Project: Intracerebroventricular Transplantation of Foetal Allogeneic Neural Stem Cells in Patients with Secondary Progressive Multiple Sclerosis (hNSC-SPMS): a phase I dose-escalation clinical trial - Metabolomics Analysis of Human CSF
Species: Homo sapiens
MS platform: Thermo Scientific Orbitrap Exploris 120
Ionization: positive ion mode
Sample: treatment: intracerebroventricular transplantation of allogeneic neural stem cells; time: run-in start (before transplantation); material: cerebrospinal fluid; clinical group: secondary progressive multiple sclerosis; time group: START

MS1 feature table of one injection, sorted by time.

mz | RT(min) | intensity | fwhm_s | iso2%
97.9916 | 0.60 | 2.0e5 | 1 | -
92.5407 | 0.60 | 1.9e5 | 2 | -
202.9706 | 0.60 | 1.7e5 | 1 | -
273.9498 | 0.60 | 1.6e5 | 1 | -
174.0247 | 0.60 | 1.6e5 | 2 | -
88.5210 | 0.60 | 1.6e5 | 1 | -
426.9539 | 0.60 | 1.5e5 | 1 | -
95.5426 | 0.60 | 1.4e5 | 2 | -
103.0507 | 0.60 | 1.4e5 | 2 | -
353.9470 | 0.60 | 1.4e5 | 2 | -
80.5326 | 0.60 | 1.4e5 | 1 | -
340.9167 | 0.60 | 1.4e5 | 2 | -
165.0509 | 0.60 | 1.4e5 | 2 | -
270.0311 | 0.60 | 1.4e5 | 2 | -
354.0818 | 0.60 | 1.3e5 | 1 | -
239.0166 | 0.60 | 1.3e5 | 2 | -
129.9792 | 0.60 | 1.3e5 | 2 | -
147.5162 | 0.60 | 1.2e5 | 2 | -
256.0153 | 0.60 | 1.1e5 | 2 | -
87.5343 | 0.60 | 1.0e5 | 2 | -
112.0558 | 0.60 | 8.8e4 | 2 | -
126.5277 | 0.60 | 7.6e4 | 2 | -
139.5273 | 0.60 | 8.5e5 | 2 | -
168.0506 | 0.60 | 6.8e5 | 2 | -
261.0055 | 0.60 | 6.6e5 | 2 | 23
75.0323 | 0.60 | 3.9e5 | 2 | -
244.9976 | 0.60 | 3.7e5 | 2 | -
286.9586 | 0.60 | 3.7e5 | 3 | -
156.0505 | 0.60 | 3.5e5 | 2 | -
156.0141 | 0.60 | 3.3e5 | 2 | -
80.0344 | 0.60 | 2.6e5 | 2 | -
317.0725 | 0.60 | 2.6e5 | 3 | -
282.0309 | 0.60 | 2.5e5 | 2 | -
92.5225 | 0.60 | 2.5e5 | 2 | -
164.0669 | 0.60 | 2.4e5 | 2 | -
186.9809 | 0.60 | 2.3e5 | 2 | -
243.0536 | 0.60 | 2.3e5 | 2 | -
182.9625 | 0.60 | 2.3e5 | 2 | -
284.0802 | 0.60 | 2.1e5 | 2 | -
425.9522 | 0.60 | 2.1e5 | 2 | -
242.9949 | 0.60 | 2.0e5 | 2 | -
311.9720 | 0.60 | 2.0e5 | 2 | -
288.9560 | 0.60 | 2.0e5 | 2 | -
130.5220 | 0.60 | 1.9e5 | 2 | -
109.5607 | 0.60 | 1.7e5 | 2 | -
269.0108 | 0.60 | 1.7e5 | 2 | -
149.0449 | 0.60 | 1.4e5 | 2 | -
86.9927 | 0.60 | 1.4e5 | 2 | -
78.0370 | 0.60 | 1.3e5 | 2 | -
93.0337 | 0.60 | 1.3e5 | 2 | -
281.5623 | 0.60 | 1.2e5 | 2 | -
184.0454 | 0.60 | 1.0e5 | 2 | -
188.1281 | 0.60 | 9.7e4 | 2 | -
113.0399 | 0.60 | 9.0e4 | 2 | -
177.0508 | 0.60 | 9.0e4 | 2 | -
65.0111 | 0.60 | 8.1e4 | 2 | -
79.5156 | 0.60 | 7.4e4 | 2 | -
124.5477 | 0.60 | 6.5e4 | 2 | -
177.4776 | 0.60 | 6.1e4 | 2 | -
218.9836 | 0.61 | 9.1e5 | 2 | 30
244.9468 | 0.61 | 8.1e5 | 2 | 15
118.0864 | 0.61 | 5.5e5 | 2 | -
103.0546 | 0.61 | 4.7e5 | 2 | -
119.0857 | 0.61 | 4.5e5 | 2 | -
95.5458 | 0.61 | 4.0e5 | 2 | -
127.0391 | 0.61 | 3.7e5 | 2 | -
118.0351 | 0.61 | 3.4e5 | 2 | -
121.0649 | 0.61 | 3.3e5 | 3 | -
280.5631 | 0.61 | 2.4e5 | 2 | -
170.0465 | 0.61 | 2.3e5 | 2 | -
80.5321 | 0.61 | 2.2e5 | 2 | -
242.6233 | 0.61 | 2.0e5 | 2 | -
317.5725 | 0.61 | 1.9e5 | 2 | -
142.0350 | 0.61 | 1.9e5 | 2 | -
76.0394 | 0.61 | 1.7e5 | 2 | -
134.0450 | 0.61 | 1.7e5 | 2 | -
122.5371 | 0.61 | 1.7e5 | 2 | -
286.0259 | 0.61 | 1.7e5 | 2 | -
114.9717 | 0.61 | 1.6e5 | 2 | -
270.9458 | 0.61 | 1.5e5 | 2 | -
231.0351 | 0.61 | 1.4e5 | 1 | -
249.9257 | 0.61 | 1.2e5 | 2 | -
140.0558 | 0.61 | 9.5e4 | 2 | -
114.5585 | 0.61 | 9.2e4 | 2 | -
467.8014 | 0.61 | 9.1e4 | 28 | -
111.5582 | 0.61 | 8.9e4 | 2 | -
163.0602 | 0.61 | 8.9e4 | 2 | -
399.2592 | 0.61 | 7.9e4 | 2 | -
272.5722 | 0.61 | 7.1e4 | 2 | -
124.0416 | 0.61 | 8.4e5 | 2 | -
97.5517 | 0.61 | 4.4e5 | 2 | -
84.0446 | 0.61 | 3.2e5 | 2 | -
92.5415 | 0.61 | 2.0e5 | 2 | -
87.0806 | 0.61 | 1.7e5 | 3 | -
140.0277 | 0.61 | 1.6e5 | 2 | -
90.0454 | 0.61 | 1.5e5 | 2 | -
201.9737 | 0.61 | 9.4e4 | 2 | -
339.9669 | 0.61 | 8.8e4 | 2 | -
206.0442 | 0.61 | 8.0e4 | 2 | -
232.1728 | 0.61 | 6.7e4 | 2 | -
309.9746 | 0.62 | 3.5e5 | 3 | -
400.9390 | 0.62 | 3.0e5 | 2 | -
130.0863 | 0.62 | 2.4e5 | 2 | -
121.0685 | 0.62 | 2.4e5 | 1 | -
112.5553 | 0.62 | 1.9e5 | 1 | -
133.0972 | 0.62 | 1.6e5 | 1 | -
304.9692 | 0.62 | 1.4e5 | 2 | -
382.9284 | 0.62 | 1.3e5 | 2 | -
104.0345 | 0.62 | 1.1e5 | 2 | -
99.0442 | 0.62 | 9.5e4 | 2 | -
355.9802 | 0.62 | 1.5e5 | 2 | -
140.0683 | 0.62 | 6.4e5 | 2 | -
156.0768 | 0.62 | 6.3e5 | 4 | -
291.9765 | 0.62 | 5.6e5 | 1 | -
404.9228 | 0.62 | 5.2e5 | 1 | -
250.9499 | 0.62 | 4.7e5 | 1 | -
472.9104 | 0.62 | 4.6e5 | 1 | -
270.9581 | 0.62 | 3.5e5 | 1 | -
608.8861 | 0.62 | 2.7e5 | 1 | -
358.9298 | 0.62 | 2.0e5 | 2 | -
541.8994 | 0.62 | 1.6e5 | 1 | -
293.9741 | 0.62 | 1.6e5 | 1 | -
522.8999 | 0.63 | 9.4e5 | 2 | 29
795.8508 | 0.63 | 2.6e5 | 2 | -
426.9173 | 0.63 | 2.4e5 | 1 | -
660.8726 | 0.63 | 2.3e5 | 1 | -
266.9274 | 0.63 | 1.8e5 | 2 | -
782.8504 | 0.63 | 6.9e5 | 1 | -
817.3449 | 0.63 | 3.7e5 | 1 | -
402.9025 | 0.63 | 3.7e5 | 2 | -
334.9150 | 0.63 | 3.5e5 | 2 | -
749.3576 | 0.63 | 3.3e5 | 1 | -
953.3202 | 0.63 | 2.2e5 | 1 | -
728.8607 | 0.63 | 2.1e5 | 1 | -
681.3701 | 0.63 | 2.1e5 | 1 | -
738.8595 | 0.63 | 1.7e5 | 1 | -
298.1874 | 0.63 | 1.7e5 | 2 | -
806.8468 | 0.63 | 1.5e5 | 1 | -
203.2230 | 0.63 | 1.0e5 | 2 | -
185.1148 | 0.63 | 9.8e4 | 1 | -
205.9577 | 0.64 | 5.7e5 | 2 | -
850.8378 | 0.64 | 5.7e5 | 2 | -
658.3742 | 0.64 | 5.7e5 | 1 | -
714.8629 | 0.64 | 5.6e5 | 2 | -
918.8255 | 0.64 | 4.7e5 | 1 | -
896.3304 | 0.64 | 4.5e5 | 1 | -
152.9471 | 0.64 | 3.9e5 | 2 | -
646.8758 | 0.64 | 3.6e5 | 1 | -
722.8513 | 0.64 | 3.4e5 | 1 | -
589.8857 | 0.64 | 3.2e5 | 1 | -
177.9961 | 0.64 | 3.1e5 | 2 | -
470.8900 | 0.64 | 2.9e5 | 1 | -
824.8324 | 0.64 | 2.9e5 | 1 | -
919.3269 | 0.64 | 2.5e5 | 1 | -
790.8384 | 0.64 | 2.4e5 | 1 | -
885.3321 | 0.64 | 2.4e5 | 1 | -
538.8773 | 0.64 | 2.3e5 | 2 | -
674.8519 | 0.64 | 2.2e5 | 1 | -
606.8649 | 0.64 | 2.2e5 | 2 | -
810.8271 | 0.64 | 1.8e5 | 1 | -
654.8644 | 0.64 | 1.6e5 | 1 | -
383.2040 | 0.64 | 1.2e5 | 3 | -
630.8802 | 0.64 | 8.3e4 | 1 | -
623.8790 | 0.64 | 9.4e5 | 1 | -
356.9098 | 0.64 | 9.3e5 | 2 | -
424.8971 | 0.64 | 8.9e5 | 2 | -
726.3617 | 0.64 | 8.2e5 | 1 | -
492.8843 | 0.64 | 7.9e5 | 2 | -
828.3428 | 0.64 | 7.6e5 | 1 | -
794.3491 | 0.64 | 7.4e5 | 1 | -
760.3551 | 0.64 | 7.4e5 | 1 | -
963.8160 | 0.64 | 7.1e5 | 1 | -
862.3365 | 0.64 | 7.0e5 | 1 | -
628.8591 | 0.64 | 6.4e5 | 1 | -
560.8718 | 0.64 | 6.2e5 | 2 | -
665.8610 | 0.64 | 5.7e5 | 1 | -
869.8228 | 0.64 | 5.3e5 | 1 | -
764.8339 | 0.64 | 5.0e5 | 1 | -
293.2087 | 0.64 | 4.3e5 | 4 | -
903.8168 | 0.64 | 4.2e5 | 1 | -
937.8106 | 0.64 | 4.1e5 | 1 | -
411.0938 | 0.64 | 4.0e5 | 4 | -
185.0420 | 0.64 | 4.0e5 | 4 | -
365.1935 | 0.64 | 3.9e5 | 4 | -
900.8083 | 0.64 | 3.7e5 | 1 | -
930.3237 | 0.64 | 3.4e5 | 1 | -
624.3804 | 0.64 | 3.4e5 | 1 | -
964.3177 | 0.64 | 3.2e5 | 1 | -
327.0516 | 0.64 | 2.8e5 | 2 | -
688.8574 | 0.64 | 2.6e5 | 1 | -
742.8395 | 0.64 | 2.5e5 | 1 | -
892.8195 | 0.64 | 2.2e5 | 1 | -
321.2401 | 0.64 | 1.9e5 | 4 | -
291.1930 | 0.64 | 1.5e5 | 2 | -
395.0391 | 0.64 | 1.2e5 | 1 | -
778.8382 | 0.65 | 9.0e5 | 1 | -
582.8630 | 0.65 | 7.5e5 | 1 | -
733.8485 | 0.65 | 7.5e5 | 1 | -
801.8354 | 0.65 | 7.5e5 | 1 | -
873.3342 | 0.65 | 7.3e5 | 1 | -
767.8418 | 0.65 | 7.3e5 | 1 | -
835.8291 | 0.65 | 6.8e5 | 1 | -
907.3278 | 0.65 | 6.6e5 | 1 | -
696.8465 | 0.65 | 6.5e5 | 1 | -
846.8252 | 0.65 | 6.2e5 | 1 | -
601.3844 | 0.65 | 6.1e5 | 1 | -
699.8547 | 0.65 | 5.7e5 | 1 | -
636.8809 | 0.65 | 5.0e5 | 1 | -
880.8191 | 0.65 | 4.9e5 | 1 | -
631.8676 | 0.65 | 4.7e5 | 1 | -
941.3218 | 0.65 | 4.5e5 | 1 | -
832.8211 | 0.65 | 3.6e5 | 1 | -
707.1694 | 0.65 | 3.2e5 | 4 | 37
169.0948 | 0.65 | 3.0e5 | 1 | -
734.3499 | 0.65 | 2.9e5 | 1 | -
146.1652 | 0.65 | 2.2e5 | 3 | -
597.8738 | 0.65 | 2.1e5 | 1 | -
337.0750 | 0.65 | 2.0e5 | 3 | -
768.3431 | 0.65 | 1.9e5 | 1 | -
319.2244 | 0.65 | 1.9e5 | 2 | -
463.0264 | 0.65 | 1.6e5 | 1 | -
166.0475 | 0.65 | 1.5e5 | 3 | -
938.3120 | 0.65 | 1.4e5 | 1 | -
195.0628 | 0.65 | 1.3e5 | 2 | -
493.2024 | 0.65 | 1.2e5 | 2 | -
670.3740 | 0.65 | 1.1e5 | 2 | -
501.0867 | 0.65 | 1.1e5 | 1 | -
310.9129 | 0.65 | 7.9e5 | 1 | -
191.0767 | 0.65 | 6.2e5 | 2 | -
270.9777 | 0.65 | 6.0e5 | 2 | -
174.9380 | 0.65 | 5.8e5 | 2 | -
244.9237 | 0.65 | 3.4e5 | 1 | -
106.9508 | 0.65 | 3.1e5 | 1 | -
381.2976 | 0.65 | 3.1e5 | 4 | -
178.0587 | 0.65 | 3.0e5 | 2 | -
467.1022 | 0.65 | 1.6e5 | 3 | -
209.0785 | 0.65 | 1.6e5 | 3 | -
286.9072 | 0.66 | 8.3e5 | 1 | -
135.0030 | 0.66 | 6.1e5 | 3 | -
200.0406 | 0.66 | 3.2e5 | 2 | -
179.0903 | 0.66 | 2.4e5 | 1 | -
287.0703 | 0.66 | 2.3e5 | 1 | -
355.0579 | 0.66 | 1.4e5 | 2 | -
262.9157 | 0.66 | 8.4e5 | 1 | -
234.8938 | 0.66 | 6.8e5 | 1 | -
441.1885 | 0.66 | 2.9e5 | 3 | -
278.8754 | 0.66 | 2.9e5 | 1 | -
427.2205 | 0.66 | 1.8e5 | 3 | -
636.1483 | 0.66 | 1.2e5 | 3 | -
636.6564 | 0.66 | 8.4e5 | 1 | -
694.6149 | 0.66 | 8.0e5 | 1 | -
150.9323 | 0.66 | 6.4e5 | 1 | -
408.7696 | 0.66 | 5.8e5 | 1 | -
396.7898 | 0.66 | 4.9e5 | 1 | -
632.6621 | 0.66 | 4.4e5 | 1 | -
562.1290 | 0.66 | 1.3e5 | 4 | -
398.7408 | 0.67 | 8.9e5 | 1 | -
564.6748 | 0.67 | 8.7e5 | 1 | -
684.5863 | 0.67 | 8.7e5 | 1 | -
98.9190 | 0.67 | 7.7e5 | 2 | -
512.7071 | 0.67 | 7.4e5 | 1 | -
682.5890 | 0.67 | 7.3e5 | 1 | -
686.5831 | 0.67 | 7.1e5 | 1 | -
628.6245 | 0.67 | 6.9e5 | 1 | -
454.7485 | 0.67 | 6.9e5 | 1 | -
456.6995 | 0.67 | 6.6e5 | 1 | -
458.6967 | 0.67 | 6.0e5 | 1 | -
340.7822 | 0.67 | 5.9e5 | 1 | -
224.8649 | 0.67 | 5.9e5 | 2 | -
752.5733 | 0.67 | 5.5e5 | 1 | -
328.8023 | 0.67 | 5.1e5 | 1 | -
280.8264 | 0.67 | 5.0e5 | 1 | -
282.8235 | 0.67 | 4.9e5 | 1 | -
750.5763 | 0.67 | 4.8e5 | 1 | -
396.7437 | 0.67 | 4.7e5 | 1 | -
754.5707 | 0.67 | 4.3e5 | 1 | -
622.6334 | 0.67 | 4.3e5 | 1 | -
466.7284 | 0.67 | 4.1e5 | 1 | -
338.7851 | 0.67 | 4.1e5 | 1 | -
406.7725 | 0.67 | 3.9e5 | 1 | -
524.6871 | 0.67 | 3.8e5 | 1 | -
526.6842 | 0.67 | 3.4e5 | 1 | -
432.9036 | 0.67 | 1.9e5 | 1 | -
575.1056 | 0.67 | 1.6e5 | 4 | -
486.6582 | 0.67 | 9.2e5 | 2 | -
272.7947 | 0.67 | 9.2e5 | 1 | -
604.5728 | 0.67 | 9.1e5 | 1 | -
366.9132 | 0.67 | 8.8e5 | 2 | -
448.6678 | 0.67 | 8.2e5 | 1 | -
554.6458 | 0.67 | 8.2e5 | 1 | -
390.7090 | 0.67 | 8.1e5 | 2 | -
446.6707 | 0.67 | 7.9e5 | 1 | -
664.5285 | 0.67 | 7.6e5 | 1 | -
270.7976 | 0.67 | 7.3e5 | 1 | -
436.6878 | 0.67 | 7.1e5 | 2 | -
494.6465 | 0.67 | 6.9e5 | 2 | -
734.5134 | 0.67 | 6.6e5 | 1 | -
552.6053 | 0.67 | 6.0e5 | 2 | -
666.5255 | 0.67 | 5.7e5 | 1 | -
422.8748 | 0.67 | 5.6e5 | 1 | -
330.7533 | 0.67 | 5.3e5 | 1 | -
610.5638 | 0.67 | 5.3e5 | 1 | -
332.7505 | 0.67 | 5.0e5 | 1 | -
316.9864 | 0.67 | 5.0e5 | 1 | -
378.7291 | 0.67 | 4.8e5 | 2 | -
506.6263 | 0.67 | 4.8e5 | 1 | -
668.5226 | 0.67 | 4.7e5 | 1 | -
386.7149 | 0.67 | 4.5e5 | 2 | -
562.6340 | 0.67 | 4.4e5 | 1 | -
212.8389 | 0.67 | 4.3e5 | 1 | -
724.4841 | 0.67 | 4.2e5 | 1 | -
544.6170 | 0.67 | 4.2e5 | 1 | -
662.5315 | 0.67 | 4.1e5 | 1 | -
444.6735 | 0.67 | 3.8e5 | 1 | -
142.9005 | 0.67 | 3.7e5 | 2 | -
722.4873 | 0.67 | 3.6e5 | 1 | -
562.5878 | 0.67 | 3.6e5 | 1 | -
508.6233 | 0.67 | 3.3e5 | 1 | -
328.7562 | 0.67 | 3.1e5 | 1 | -
214.8360 | 0.67 | 3.0e5 | 2 | -
602.5755 | 0.67 | 3.0e5 | 1 | -
622.5438 | 0.67 | 2.7e5 | 1 | -
624.5408 | 0.67 | 2.6e5 | 1 | -
620.5469 | 0.67 | 2.1e5 | 1 | -
320.7706 | 0.67 | 2.0e5 | 1 | -
794.4229 | 0.67 | 1.6e5 | 1 | -
259.0276 | 0.67 | 1.5e5 | 1 | -
434.9007 | 0.67 | 1.1e5 | 2 | -
388.7119 | 0.68 | 8.7e5 | 2 | -
364.9161 | 0.68 | 8.3e5 | 2 | -
504.8716 | 0.68 | 8.3e5 | 1 | -
188.1756 | 0.68 | 8.1e5 | 1 | -
308.9546 | 0.68 | 6.8e5 | 2 | -
502.8745 | 0.68 | 6.7e5 | 1 | -
424.8718 | 0.68 | 6.5e5 | 2 | -
482.8306 | 0.68 | 6.3e5 | 2 | -
778.4486 | 0.68 | 5.9e5 | 1 | -
152.0318 | 0.68 | 5.9e5 | 2 | -
328.9985 | 0.68 | 5.5e5 | 1 | -
271.0400 | 0.68 | 5.1e5 | 1 | -
504.6295 | 0.68 | 4.8e5 | 2 | -
540.7891 | 0.68 | 4.4e5 | 1 | -
250.9960 | 0.68 | 4.3e5 | 2 | -
506.8686 | 0.68 | 4.2e5 | 1 | -
484.8276 | 0.68 | 4.2e5 | 2 | -
564.5850 | 0.68 | 4.2e5 | 1 | -
598.7477 | 0.68 | 4.1e5 | 1 | -
480.8333 | 0.68 | 4.0e5 | 2 | -
542.7862 | 0.68 | 3.9e5 | 1 | -
600.7449 | 0.68 | 3.7e5 | 1 | -
798.4170 | 0.68 | 3.3e5 | 1 | -
566.5825 | 0.68 | 3.1e5 | 1 | -
796.4193 | 0.68 | 2.7e5 | 1 | -
800.4138 | 0.68 | 2.7e5 | 1 | -
656.7062 | 0.68 | 2.6e5 | 1 | -
368.9102 | 0.68 | 2.6e5 | 1 | -
658.7053 | 0.68 | 2.6e5 | 2 | -
426.8688 | 0.68 | 2.5e5 | 1 | -
612.5613 | 0.68 | 2.3e5 | 1 | -
802.4110 | 0.68 | 2.0e5 | 1 | -
538.7922 | 0.68 | 2.0e5 | 2 | -
496.6438 | 0.68 | 1.9e5 | 1 | -
554.6024 | 0.68 | 1.7e5 | 1 | -
718.6593 | 0.68 | 1.7e5 | 1 | -
602.7424 | 0.68 | 1.7e5 | 1 | -
660.7011 | 0.68 | 1.6e5 | 1 | -
544.7836 | 0.68 | 1.6e5 | 1 | -
900.3571 | 0.68 | 1.5e5 | 1 | -
486.8246 | 0.68 | 1.2e5 | 2 | -
672.7129 | 0.68 | 7.9e5 | 1 | -
844.5913 | 0.68 | 7.9e5 | 1 | -
498.8368 | 0.68 | 7.3e5 | 1 | -
263.0736 | 0.68 | 7.1e5 | 3 | -
151.0478 | 0.68 | 6.9e5 | 2 | -
846.5887 | 0.68 | 6.3e5 | 1 | -
786.6332 | 0.68 | 6.2e5 | 1 | -
608.7633 | 0.68 | 5.6e5 | 1 | -
728.6745 | 0.68 | 5.5e5 | 1 | -
614.7544 | 0.68 | 5.2e5 | 1 | -
842.5945 | 0.68 | 5.0e5 | 1 | -
164.0293 | 0.68 | 4.9e5 | 1 | -
786.4367 | 0.68 | 4.7e5 | 2 | -
788.6304 | 0.68 | 4.6e5 | 1 | -
666.7218 | 0.68 | 4.6e5 | 1 | -
726.6773 | 0.68 | 4.5e5 | 1 | -
904.5476 | 0.68 | 4.3e5 | 1 | -
436.8840 | 0.68 | 4.3e5 | 2 | -
730.6714 | 0.68 | 4.1e5 | 1 | -
848.5855 | 0.68 | 4.0e5 | 1 | -
90.0551 | 0.68 | 3.8e5 | 2 | -
902.5501 | 0.68 | 3.5e5 | 1 | -
510.8167 | 0.68 | 3.5e5 | 1 | -
784.6360 | 0.68 | 3.3e5 | 1 | -
674.7093 | 0.68 | 3.2e5 | 1 | -
788.4340 | 0.68 | 2.6e5 | 1 | -
790.6272 | 0.68 | 2.3e5 | 1 | -
512.8140 | 0.68 | 2.1e5 | 1 | -
732.6681 | 0.68 | 2.1e5 | 1 | -
189.1345 | 0.68 | 1.7e5 | 1 | -
896.3631 | 0.68 | 1.4e5 | 1 | -
